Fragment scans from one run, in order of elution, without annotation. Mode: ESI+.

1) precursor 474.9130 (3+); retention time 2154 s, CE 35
mass       RA
---------------------
420.4230   5
426.2186   43
581.1577   9
590.1102   34
630.0252   6
638.6790   100
639.5684   9

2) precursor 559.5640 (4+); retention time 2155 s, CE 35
mass       RA
---------------------
379.8747   10
422.7625   24
446.4188   11
450.1618   9
455.7929   72
487.2072   14
493.5690   46
515.5939   10
531.3598   22
568.8458   9
574.7847   20
633.6041   58
644.6950   18
650.1617   29
682.8835   44
683.7017   46
687.9521   18
739.3555   14
740.0207   13
741.5291   11
758.5110   37
759.5201   14
871.6299   8
1895.2792  15
1935.5118  28
1948.8098  23
1951.6604  9
1954.1107  10
1966.3655  15
1974.4083  24
1977.1842  100
1983.0619  36
1984.0062  16
1989.1503  14
1990.5011  44
1992.3717  10

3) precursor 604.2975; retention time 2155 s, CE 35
mass       RA
---------------------
326.2507   6
360.1287   12
441.3102   5
461.3043   8
489.3291   100
498.5135   14
578.2880   4
585.1297   4
586.2654   7

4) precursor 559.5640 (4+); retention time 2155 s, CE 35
mass       RA
---------------------
422.7159   11
436.4014   9
450.0465   13
455.7001   75
487.5490   8
493.5143   49
515.4384   11
531.4501   18
574.3909   10
612.6034   8
623.6865   7
627.1965   7
633.5280   43
644.4484   10
650.3357   21
682.8378   57
683.5804   13
688.0449   27
739.5469   20
741.4742   7
758.5265   28
759.4404   9
854.6311   7
871.6210   10
872.6289   8
1945.8448  8
1949.6185  11
1950.6996  8
1971.8268  9
1987.7789  7
1989.0588  19
1989.8063  7
1993.3409  100
1996.8021  88
1999.2169  8
1999.8451  57

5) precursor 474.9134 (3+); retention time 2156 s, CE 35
mass       RA
---------------------
426.1976   46
581.1921   7
590.0563   37
591.0176   4
629.7479   5
638.6074   100
639.5574   14

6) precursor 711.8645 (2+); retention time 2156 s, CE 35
mass       RA
---------------------
356.2634   13
374.1501   38
445.3065   21
473.3238   26
556.2120   15
572.4597   16
580.7767   21
581.6953   26
589.9284   13
619.4020   16
620.3723   30
629.4169   22
630.2739   22
638.4134   79
639.0705   74
659.2407   17
688.5359   14
689.6754   20
693.1342   19
694.4667   56
703.2059   100
703.9792   27
767.6647   14
791.1722   23
803.5091   61
804.6282   21
805.5652   15
845.0020   18
933.6281   22
942.0410   13
950.5950   100
1032.7664  16
1049.5203  33
1062.6628  21
1063.5608  15
1161.7233  33

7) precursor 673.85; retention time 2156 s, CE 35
mass       RA
---------------------
481.7660   9
482.4630   4
497.3199   5
596.1299   4
599.9595   6
604.1128   13
608.6117   5
612.9227   5
620.8204   11
622.4424   39
623.0429   21
630.1003   12
643.7617   12
645.7961   7
647.3399   5
649.5227   100
650.3758   8
651.4182   9
654.1219   6
656.1900   6
658.4468   6
660.6523   27
662.3991   6
664.0560   6
664.7610   30

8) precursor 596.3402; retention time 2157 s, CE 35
mass       RA
---------------------
230.1081   5
268.1105   6
329.2177   7
339.2441   9
365.1329   15
367.2401   26
419.1562   8
436.1744   22
453.2828   6
464.2104   89
481.2497   100
547.0108   5
577.8792   6
579.2263   18
587.8587   5

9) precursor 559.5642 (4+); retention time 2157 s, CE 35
mass       RA
---------------------
379.7774   16
422.9877   23
440.7023   15
446.5561   19
449.9505   23
455.7848   100
493.4730   96
515.4168   16
531.5660   50
568.7580   16
574.5977   15
612.4421   22
633.6269   49
644.5047   28
650.3163   18
682.1043   16
683.2076   90
688.0808   32
739.5690   25
740.2234   17
741.5588   13
758.4111   52
759.5091   34
871.7590   14
872.6182   13
1883.4460  23
1936.6364  23
1938.7784  24
1956.2546  14
1959.9056  15
1977.3308  41
1980.3920  14
1981.9254  14
1984.2902  33
1988.7406  98
1999.7321  50

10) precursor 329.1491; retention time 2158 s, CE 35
mass       RA
---------------------
120.0409   100
165.0826   10
181.9899   96
283.1917   34
311.1086   16
312.2082   7

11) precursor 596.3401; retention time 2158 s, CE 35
mass       RA
---------------------
230.1059   4
339.2360   16
364.9276   21
367.2070   34
436.1559   21
453.3655   7
463.5219   10
464.3314   87
481.3358   100
515.4669   4
563.4388   7
578.3303   5
579.3462   16
584.2486   6

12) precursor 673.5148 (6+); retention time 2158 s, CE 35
mass       RA
---------------------
620.9462   17
622.3883   36
623.1472   51
629.3763   15
630.8546   17
646.6059   21
649.2963   54
649.9272   30
660.3253   24
664.5143   28
699.3782   11
726.7032   35
746.4059   14
759.6918   61
779.1806   41
791.0051   14
816.8709   16
827.5707   13
852.5073   21
865.8922   45
884.6072   12
889.5981   17
905.1916   29
932.0093   11
932.6516   17
1004.4752  12
1869.2733  18
1943.2670  27
1946.7136  16
1954.6248  13
1958.9167  28
1967.9869  16
1980.3903  12
1991.1080  14
1993.7527  25
1996.6389  100

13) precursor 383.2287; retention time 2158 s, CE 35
mass       RA
---------------------
240.0857   7
268.0829   100

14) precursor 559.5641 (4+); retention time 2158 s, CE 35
mass       RA
---------------------
379.6618   11
422.7172   27
436.4824   20
446.5500   13
449.7637   22
455.8798   100
483.9711   11
488.0256   16
493.4718   83
531.4244   28
568.6281   12
574.5931   28
612.5377   16
633.7077   71
644.6429   44
650.2204   42
682.6191   20
683.2199   92
688.0260   27
739.4391   17
758.4575   26
759.5048   24
854.5346   13
871.5250   12
872.5322   15
1853.3346  21
1911.3938  26
1932.7323  33
1952.4423  22
1956.5818  35
1959.5756  13
1960.6555  11
1967.7086  12
1974.5677  13
1980.5754  78
1989.6379  29

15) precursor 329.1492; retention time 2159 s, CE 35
mass       RA
---------------------
119.9277   100
164.9256   10
182.0029   98
283.1995   37
311.1080   18
312.2433   10

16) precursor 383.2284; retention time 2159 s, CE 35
mass       RA
---------------------
240.0130   7
268.0873   100

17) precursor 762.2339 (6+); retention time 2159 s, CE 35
mass       RA
---------------------
635.9167   9
712.7054   15
725.4879   10
728.6844   11
731.8007   13
751.0555   29
784.5500   11
793.2783   13
844.7646   15
847.8492   11
851.5365   25
855.1247   85
874.0941   13
877.8234   12
883.3555   18
944.7756   26
991.1853   21
1000.6914  25
1091.9001  10
1865.4705  18
1911.0570  13
1914.1105  100
1917.5778  15
1927.3884  22
1937.7015  18
1944.6146  9
1949.8937  15
1956.8331  22
1965.9781  11
1967.7893  19
1970.4139  10
1974.2507  11
1975.8151  19
1984.9362  18
1985.6642  23
1996.0389  21

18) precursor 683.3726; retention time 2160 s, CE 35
mass       RA
---------------------
337.0995   10
426.3221   9
436.2408   20
454.3122   100
523.3122   4
529.2527   4
533.3799   4
539.4533   5
550.3738   33
551.3066   38
568.3738   83
643.1280   5
647.2543   6
653.5311   4
658.7444   5
660.0601   4
662.7673   5
664.0615   4
666.3690   9
670.7276   6
673.0843   4
674.2280   5

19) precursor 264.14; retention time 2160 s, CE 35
mass       RA
---------------------
115.8983   100
116.9722   42
119.9616   15
121.0354   12
247.1878   11

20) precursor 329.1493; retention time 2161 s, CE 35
mass       RA
---------------------
120.0443   88
165.0122   9
182.0279   100
283.0962   37
311.1437   11
312.1921   7

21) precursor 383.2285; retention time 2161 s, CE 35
mass       RA
---------------------
240.0371   6
268.0678   100

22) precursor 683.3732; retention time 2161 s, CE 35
mass       RA
---------------------
337.0891   11
355.0688   5
409.1776   8
426.3903   7
436.2598   21
454.2238   100
550.2974   23
551.3863   43
568.3937   100
622.3698   7
660.7285   4
666.4557   9
668.7283   5
671.7504   10
672.9750   4
673.9395   5

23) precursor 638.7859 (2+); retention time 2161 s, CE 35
mass       RA
---------------------
503.4951   16
513.2523   18
531.1674   16
573.7316   9
581.3581   14
597.5950   18
600.1276   9
601.2748   12
617.3331   100
618.5172   17
619.1843   9
620.4777   13
621.2637   16
625.5125   11
626.6288   10
627.3835   9
629.4980   17
660.2942   67
668.8527   14
679.0746   14
695.8180   14
696.9578   34
697.9578   13
711.2209   15
746.3140   33
758.8061   11
759.4489   13
762.3204   10
789.7660   9
802.5007   11
859.5117   16
885.5447   9
902.3989   19
998.3369   10
1015.4009  25
1130.5012  31

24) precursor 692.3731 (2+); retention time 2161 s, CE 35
mass       RA
---------------------
213.1682   8
456.3154   4
518.3384   5
606.9053   5
634.9925   7
643.2587   6
648.5449   5
652.5044   5
654.2918   7
658.8525   5
660.6000   8
661.6061   5
665.4857   21
671.0491   8
672.4770   4
673.7071   12
675.5837   7
678.8123   6
679.9673   4
719.5418   16
748.0406   7
752.0056   4
773.4229   4
775.8184   11
776.7294   7
778.5045   5
785.2254   7
803.9007   7
822.5542   24
826.0336   4
836.3947   5
864.6544   14
972.3923   4
1171.6810  100
1172.8164  16

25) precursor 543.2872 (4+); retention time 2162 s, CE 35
mass       RA
---------------------
224.9116   4
242.8510   5
342.1575   8
413.2230   6
485.6115   4
511.2953   53
531.4647   9
554.0259   5
586.6135   13
587.2209   35
590.3000   6
610.3784   88
611.0001   100
612.4164   4
643.7325   98
669.9409   8
681.2506   7
757.2294   7
1774.5033  5
1833.2797  12
1887.8533  9
1895.2633  5
1937.8746  10
1958.3499  24
1961.0902  13
1966.3380  11
1971.1619  5
1971.9192  4
1976.4335  37
1981.4637  7
1985.0526  21
1987.3787  7
1988.7672  7
1995.1033  82

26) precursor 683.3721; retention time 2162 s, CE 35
mass       RA
---------------------
337.1408   8
355.3510   6
409.1971   10
426.3873   7
436.3380   17
454.3191   83
539.3104   4
550.3514   27
551.2881   34
568.2963   100
658.6422   5
665.0860   5
666.3799   13
667.5494   7
670.1789   4
674.6960   5

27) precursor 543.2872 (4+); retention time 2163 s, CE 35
mass       RA
---------------------
242.7322   6
342.1852   4
511.1794   25
531.4467   5
533.4780   5
586.8441   22
610.5059   100
611.4407   5
643.6296   50
681.3439   4
830.4296   5
1894.5214  7
1915.7260  5
1927.8245  11
1960.8708  8
1969.5370  6
1986.3114  10
1989.9288  4

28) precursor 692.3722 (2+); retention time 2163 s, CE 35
mass       RA
---------------------
586.3976   11
612.2300   7
624.0515   6
634.9243   11
644.2315   7
648.4763   7
661.3668   6
665.3738   27
666.0469   6
676.1356   14
678.5403   6
681.0528   10
681.7504   6
682.4792   20
683.4026   9
719.3157   26
725.7494   6
737.4072   9
747.3928   6
771.8944   6
773.2152   6
776.4243   6
785.0992   6
787.6257   6
810.7144   12
822.7735   17
823.6956   7
825.8365   14
841.3394   7
861.0251   6
864.7276   11
884.0933   10
973.6641   8
1038.5608  10
1171.5652  100
1172.7302  37

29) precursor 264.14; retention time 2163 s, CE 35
mass       RA
---------------------
115.9258   100
117.0398   53
120.0581   12
121.0757   17
247.1061   10

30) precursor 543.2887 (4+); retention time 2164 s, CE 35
mass       RA
---------------------
342.1027   5
511.3732   22
587.0027   19
610.6196   100
643.7230   52
1957.8567  15
1960.8429  6
1965.7194  6
1986.3925  5

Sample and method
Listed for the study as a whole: food metagenome, blank sample
Acquired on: LTQ-FT (Thermo Fisher Scientific)
Run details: organism: food metagenome; food: Pork hum
Project: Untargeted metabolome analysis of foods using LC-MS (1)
